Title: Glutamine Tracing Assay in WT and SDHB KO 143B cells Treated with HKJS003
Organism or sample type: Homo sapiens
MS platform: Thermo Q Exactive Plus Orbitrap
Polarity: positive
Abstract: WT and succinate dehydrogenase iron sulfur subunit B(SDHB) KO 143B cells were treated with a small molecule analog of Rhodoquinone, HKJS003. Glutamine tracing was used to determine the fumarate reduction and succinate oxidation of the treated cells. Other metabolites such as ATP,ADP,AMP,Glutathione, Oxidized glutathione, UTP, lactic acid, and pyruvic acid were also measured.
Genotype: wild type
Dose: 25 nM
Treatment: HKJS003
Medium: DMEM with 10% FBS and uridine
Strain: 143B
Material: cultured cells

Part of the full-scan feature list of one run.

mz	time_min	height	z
128.144	0.10	2.5e5	-
126.128	0.10	1.8e5	-
109.102	0.10	1.0e5	-
112.113	0.10	1.0e5	-
83.086	0.10	9.5e4	-
124.112	0.10	9.0e4	-
168.175	0.12	3.3e4	-
166.159	0.12	3.3e4	-
184.134	0.12	2.7e4	-
235.081	0.12	2.6e4	-
135.081	0.12	2.0e4	-
212.165	0.17	2.1e4	-
169.097	0.22	2.8e4	-
241.216	0.22	2.6e4	-
502.374	0.24	3.0e4	-
398.265	0.24	2.4e4	-
459.326	0.24	1.9e4	-
153.066	0.24	1.7e4	-
385.179	0.27	2.3e4	-
205.086	0.29	2.3e4	-
167.093	0.29	2.2e4	-
305.269	0.32	2.6e4	-
126.055	0.32	2.2e4	-
122.060	0.34	2.1e4	-
600.468	0.34	2.1e4	-
256.264	0.34	1.9e4	-
659.514	0.37	2.6e4	-
235.181	0.37	2.5e4	-
160.097	0.37	2.4e4	-
229.236	0.37	2.2e4	-
133.100	0.37	2.2e4	-
615.488	0.39	3.2e4	-
458.348	0.39	2.6e4	-
200.128	0.39	2.4e4	-
97.065	0.39	2.3e4	-
132.081	0.39	2.1e4	-
208.133	0.41	2.5e4	-
494.566	0.41	2.2e4	-
89.055	0.41	2.2e4	-
283.227	0.41	1.9e4	-
200.201	0.44	2.5e4	-
314.325	0.46	2.2e4	-
211.133	0.46	1.9e4	-
398.174	0.49	2.6e4	-
120.056	0.49	2.0e4	-
147.055	0.51	2.6e4	-
197.129	0.51	2.1e4	-
87.045	0.51	1.7e4	-
130.154	0.54	9.3e4	-
228.123	0.54	2.6e4	-
214.180	0.54	2.2e4	-
84.056	0.54	2.2e4	-
155.082	0.54	2.1e4	-
171.186	0.56	2.9e4	-
204.087	0.56	2.8e4	-
209.165	0.56	2.6e4	-
184.133	0.56	2.3e4	-
205.137	0.56	2.0e4	-
577.470	0.56	2.0e4	-
308.280	0.56	1.8e4	-
197.154	0.59	2.4e4	-
148.087	0.59	2.3e4	-
175.090	0.59	2.2e4	-
832.240	0.59	2.0e4	-
222.112	0.61	3.7e4	-
305.269	0.61	2.2e4	-
380.223	0.61	2.0e4	-
105.045	0.63	8.9e4	-
611.185	0.63	2.5e4	-
334.304	0.63	2.1e4	-
100.113	0.66	3.6e5	-
120.091	0.66	3.1e4	-
709.516	0.66	2.4e4	-
158.161	0.66	2.4e4	-
101.060	0.66	2.4e4	-
137.082	0.66	2.1e4	-
259.190	0.66	2.0e4	-
131.082	0.66	1.9e4	-
306.300	0.68	2.9e4	-
159.100	0.68	2.7e4	-
412.189	0.68	2.2e4	-
133.105	0.68	2.0e4	-
141.066	0.71	3.7e4	-
473.305	0.71	3.3e4	-
285.181	0.71	2.8e4	-
244.191	0.71	2.7e4	-
178.086	0.71	2.0e4	-
118.090	0.73	3.8e4	-
172.146	0.73	2.7e4	-
105.070	0.73	2.7e4	-
214.253	0.73	2.5e4	-
208.063	0.73	1.9e4	-
211.133	0.73	1.8e4	-
213.123	0.76	2.9e4	-
208.181	0.76	2.6e4	-
130.139	0.76	2.2e4	-
195.113	0.76	1.9e4	-
121.065	0.76	1.8e4	-
508.343	0.78	3.0e4	-
533.443	0.78	2.8e4	-
180.138	0.78	2.6e4	-
241.216	0.78	2.6e4	-
227.201	0.78	2.5e4	-
130.144	0.78	2.3e4	-
170.093	0.78	2.2e4	-
209.165	0.78	1.9e4	-
202.144	0.80	2.5e4	-
130.180	0.80	2.4e4	-
586.466	0.80	2.0e4	-
120.056	0.83	2.2e4	-
304.300	0.85	3.7e4	-
178.159	0.85	2.5e4	-
644.495	0.85	1.9e4	-
100.113	0.88	3.6e5	-
261.121	0.88	3.3e4	-
96.064	0.88	2.1e4	-
111.081	0.88	1.9e4	-
115.095	0.90	2.9e4	-
761.221	0.90	2.5e4	-
198.124	0.90	2.2e4	-
198.185	0.90	2.2e4	-
133.100	0.90	2.1e4	-
130.174	0.93	4.8e4	-
113.060	0.93	3.6e4	-
103.006	0.93	2.8e4	-
123.117	0.93	2.6e4	-
207.070	0.93	2.5e4	-
235.081	0.93	2.3e4	-
97.065	0.93	2.1e4	-
124.112	0.95	3.4e4	-
121.040	0.95	2.5e4	-
105.045	0.97	9.1e4	-
235.181	0.97	3.2e4	-
394.210	0.97	2.1e4	-
130.166	1.00	9.0e4	-
130.111	1.00	2.8e4	-
182.118	1.00	2.7e4	-
680.481	1.00	2.7e4	-
200.128	1.00	2.7e4	-
572.450	1.00	2.3e4	-
214.180	1.00	2.1e4	-
148.994	1.00	2.0e4	-
100.113	1.02	3.6e5	-
130.154	1.02	1.7e5	-
87.056	1.02	3.7e4	-
198.149	1.02	2.7e4	-
163.098	1.02	2.7e4	-
170.093	1.02	2.3e4	-
494.566	1.02	2.1e4	-
144.066	1.05	2.4e4	-
659.514	1.05	2.1e4	-
196.126	1.05	2.1e4	-
103.095	1.05	1.9e4	-
187.144	1.05	1.9e4	-
130.164	1.07	1.8e5	-
130.163	1.07	1.4e5	-
131.156	1.07	1.1e5	-
133.105	1.07	3.4e4	-
137.059	1.07	2.7e4	-
180.129	1.07	2.5e4	-
205.137	1.07	2.3e4	-
200.237	1.07	2.1e4	-
153.139	1.07	1.9e4	-
192.102	1.07	1.9e4	-
131.165	1.10	9.3e4	-
74.100	1.10	5.0e4	-
130.207	1.10	3.2e4	-
126.078	1.10	2.8e4	-
339.264	1.10	2.5e4	-
380.223	1.10	2.4e4	-
131.082	1.10	2.2e4	-
226.180	1.10	2.2e4	-
130.154	1.12	1.6e5	-
107.071	1.12	2.6e4	-
197.129	1.12	1.9e4	-
220.206	1.14	3.4e4	-
502.374	1.14	2.9e4	-
130.155	1.17	1.3e5	-
118.083	1.17	3.9e4	-
476.324	1.17	2.2e4	-
124.041	1.17	2.1e4	-
192.122	1.17	2.1e4	-
105.074	1.17	1.8e4	-
225.185	1.17	1.8e4	-
259.190	1.17	1.7e4	-
130.170	1.19	4.8e4	-
188.129	1.19	2.8e4	-
200.201	1.19	2.6e4	-
170.154	1.19	2.6e4	-
398.174	1.19	2.6e4	-
134.072	1.19	2.3e4	-
180.138	1.19	2.3e4	-
170.081	1.19	2.2e4	-
197.154	1.19	2.1e4	-
611.185	1.22	2.4e4	-
141.066	1.22	2.3e4	-
510.358	1.22	1.9e4	-
193.122	1.22	1.9e4	-
150.113	1.24	2.1e4	-
150.103	1.24	2.0e4	-
369.384	1.24	2.0e4	-
229.236	1.24	1.9e4	-
209.165	1.24	1.9e4	-
118.091	1.27	4.5e4	-
459.326	1.27	2.9e4	-
158.161	1.27	2.3e4	-
709.515	1.27	2.3e4	-
186.185	1.27	2.2e4	-
118.082	1.29	4.6e4	-
159.100	1.29	3.3e4	-
148.994	1.29	3.2e4	-
234.185	1.29	3.2e4	-
600.468	1.29	2.4e4	-
130.139	1.29	2.4e4	-
175.131	1.29	2.3e4	-
160.097	1.29	2.2e4	-
124.041	1.29	2.1e4	-
100.113	1.32	3.4e5	-
133.086	1.32	2.9e4	-
272.258	1.32	2.6e4	-
198.149	1.32	2.6e4	-
133.105	1.32	2.2e4	-
255.232	1.32	2.0e4	-
112.095	1.34	2.7e4	-
180.130	1.34	2.7e4	-
208.063	1.34	2.6e4	-
139.076	1.34	2.0e4	-
130.050	1.36	2.9e4	-
204.087	1.36	2.8e4	-
185.117	1.36	2.6e4	-
144.066	1.36	1.8e4	-
158.173	1.39	2.4e5	-
128.954	1.39	2.0e5	-
149.060	1.39	3.0e4	-
258.207	1.39	2.7e4	-
126.055	1.39	2.6e4	-
412.189	1.39	2.1e4	-
228.123	1.39	2.1e4	-
106.087	1.41	2.8e4	-
141.051	1.41	2.1e4	-
153.077	1.41	2.0e4	-
172.976	1.44	2.9e4	-
234.222	1.44	2.3e4	-
124.059	1.44	2.2e4	-
158.137	1.44	2.2e4	-
394.239	1.46	2.7e4	-
133.100	1.46	2.6e4	-
417.377	1.46	2.2e4	-
832.241	1.46	2.2e4	-
291.253	1.46	2.1e4	-
304.176	1.46	2.1e4	-
217.162	1.49	2.9e4	-
197.129	1.49	2.4e4	-
139.098	1.49	2.4e4	-
476.324	1.49	2.3e4	-
155.107	1.49	2.2e4	-
171.186	1.49	2.2e4	-
121.088	1.49	1.9e4	-
248.237	1.51	3.3e4	-
164.120	1.53	3.4e4	-
208.133	1.53	2.8e4	-
226.180	1.53	2.7e4	-
182.118	1.53	2.6e4	-
149.096	1.53	2.5e4	-
214.180	1.53	2.1e4	-
398.265	1.53	2.0e4	-
227.201	1.56	3.0e4	-
131.082	1.56	2.3e4	-
200.128	1.56	2.1e4	-
149.082	1.58	2.8e4	-
241.216	1.58	2.5e4	-
114.055	1.58	2.4e4	-
84.056	1.58	2.1e4	-
163.076	1.61	2.8e4	-
615.488	1.61	2.6e4	-
164.144	1.61	2.3e4	-
160.902	1.61	2.3e4	-
128.954	1.63	4.5e5	-
146.165	1.63	2.2e5	-
129.139	1.63	8.6e4	-
74.095	1.63	6.5e4	-
118.083	1.63	5.2e4	-
94.046	1.63	4.8e4	-
168.069	1.63	4.4e4	-
125.038	1.63	3.2e4	-
178.115	1.63	2.7e4	-
326.378	1.63	2.7e4	-
160.097	1.63	2.6e4	-
184.133	1.63	2.6e4	-
163.098	1.63	2.4e4	-
178.159	1.63	2.4e4	-
319.055	1.63	2.4e4	-
520.333	1.63	2.2e4	-
305.269	1.63	2.2e4	-
96.064	1.63	2.1e4	-
198.124	1.63	2.1e4	-
127.123	1.63	2.0e4	-
237.196	1.66	2.1e5	1
118.123	1.66	8.1e4	-
306.300	1.66	3.1e4	-
135.081	1.66	2.7e4	-
256.176	1.66	2.6e4	-
180.138	1.66	2.5e4	-
205.137	1.66	2.5e4	-
124.041	1.66	2.4e4	-
225.173	1.66	2.3e4	-
120.056	1.66	2.3e4	-
169.978	1.66	2.1e4	-
153.139	1.66	2.0e4	-
97.065	1.66	1.8e4	-
130.155	1.68	6.9e4	-
199.015	1.68	5.6e4	-
385.178	1.68	3.1e4	-
156.113	1.68	2.9e4	-
206.154	1.71	1.3e5	-
105.045	1.71	9.4e4	-
133.064	1.71	3.2e4	-
161.096	1.71	3.0e4	-
154.134	1.71	2.8e4	-
123.117	1.71	2.4e4	-
137.096	1.71	1.8e4	-
508.343	1.73	3.5e4	-
405.200	1.73	2.7e4	-
502.374	1.73	2.3e4	-
458.348	1.73	1.9e4	-
75.058	1.75	3.8e4	-
222.112	1.75	3.2e4	-
198.186	1.75	3.0e4	-
89.108	1.75	2.9e4	-
213.123	1.75	2.7e4	-
180.067	1.75	2.7e4	-
193.002	1.75	2.4e4	-
181.097	1.75	1.7e4	-
100.040	1.78	3.3e4	-
201.160	1.78	2.5e4	-
137.082	1.80	2.9e4	-
171.157	1.80	2.4e4	-
183.113	1.80	2.0e4	-
131.165	1.83	4.2e4	-
118.091	1.83	4.1e4	-
339.265	1.83	3.1e4	-
198.149	1.83	2.9e4	-
211.181	1.83	2.4e4	-
766.563	1.88	3.7e5	1
866.591	1.88	2.8e5	1
337.274	1.88	2.7e5	-
794.589	1.88	2.5e5	-
764.546	1.88	2.3e5	-
884.544	1.88	1.9e5	-
821.533	1.88	1.4e5	1
363.290	1.88	1.3e5	-
738.530	1.88	9.6e4	-
803.524	1.88	7.3e4	-
773.533	1.88	4.5e4	-
520.356	1.90	3.7e5	1
577.520	1.90	3.3e5	1
812.545	1.90	3.1e5	1
775.549	1.90	2.1e5	-
885.549	1.90	1.9e5	1
814.560	1.90	1.7e5	1
285.243	1.90	1.5e5	-
488.356	1.90	1.4e5	1
810.529	1.90	1.4e5	-
816.576	1.90	1.3e5	-
387.290	1.90	1.2e5	-
341.305	1.90	1.1e5	-
579.526	1.90	1.1e5	-
747.518	1.90	1.1e5	-
325.274	1.90	9.6e4	-
361.274	1.90	8.8e4	-
880.590	1.92	3.7e5	1
836.545	1.92	2.8e5	1
776.555	1.92	2.4e5	-
575.505	1.92	2.1e5	1
84.507	1.92	1.9e5	-
364.342	1.92	1.9e5	-
760.514	1.92	1.8e5	1
605.551	1.92	1.7e5	-
492.324	1.92	1.6e5	-
887.564	1.92	1.6e5	1
601.520	1.92	1.3e5	-
380.337	1.92	1.2e5	-
336.311	1.92	1.2e5	-
734.498	1.92	1.1e5	-
774.544	1.92	1.1e5	-
599.505	1.92	1.1e5	-
488.326	1.92	1.0e5	-
876.560	1.92	9.7e4	-
475.298	1.92	9.3e4	-
319.284	1.92	9.1e4	-
863.564	1.92	9.1e4	-
834.530	1.92	8.6e4	-
496.421	1.92	7.0e4	-
452.395	1.92	6.8e4	-
740.524	1.95	2.5e5	1
742.538	1.95	2.3e5	1
722.511	1.95	1.8e5	1
531.408	1.95	1.8e5	-
538.520	1.95	1.4e5	-
460.294	1.95	1.4e5	-
